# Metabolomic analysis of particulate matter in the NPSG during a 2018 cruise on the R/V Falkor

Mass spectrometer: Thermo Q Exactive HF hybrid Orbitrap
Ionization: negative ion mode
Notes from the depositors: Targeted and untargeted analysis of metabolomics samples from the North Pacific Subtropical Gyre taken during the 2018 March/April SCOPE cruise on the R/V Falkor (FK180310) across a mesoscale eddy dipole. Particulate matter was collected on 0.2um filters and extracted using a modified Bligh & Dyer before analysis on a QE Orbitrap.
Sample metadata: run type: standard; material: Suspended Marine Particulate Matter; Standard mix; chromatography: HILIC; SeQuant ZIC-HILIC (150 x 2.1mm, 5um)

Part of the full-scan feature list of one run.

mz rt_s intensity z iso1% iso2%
105.045 1240 8.2e5 - - -
120.056 1240 8.1e5 - - -
109.040 1243 3.5e6 - - -
107.024 1243 7.5e5 - - -
123.055 1243 5.8e5 - - -
60.983 1246 9.1e5 - - -
68.013 1252 1.2e6 - - -
95.024 1252 6.6e5 - - -
148.961 1257 1.1e6 - - -
118.040 1262 7.1e5 - - -
130.040 1262 7.1e5 - - -
60.983 1264 9.8e5 - - -
109.040 1277 2.6e6 - - -
94.979 1278 1.2e6 - - -
94.979 1280 1.3e6 - - -
60.983 1287 9.5e5 - - -
107.035 1288 2.5e6 - - -
150.066 1288 6.4e5 - - -
90.970 1289 3.6e6 - - -
61.001 1289 1.0e6 - - -
83.024 1292 9.6e6 - - -
109.040 1292 3.6e6 - - -
92.024 1292 2.4e6 - - -
107.024 1292 2.2e6 - - -
95.024 1292 2.2e6 - - -
82.029 1292 1.7e6 - - -
94.004 1292 1.4e6 - - -
110.035 1292 1.1e6 - - -
97.040 1292 9.8e5 - - -
81.045 1292 8.3e5 - - -
120.019 1292 7.7e5 - - -
82.040 1292 7.2e5 - - -
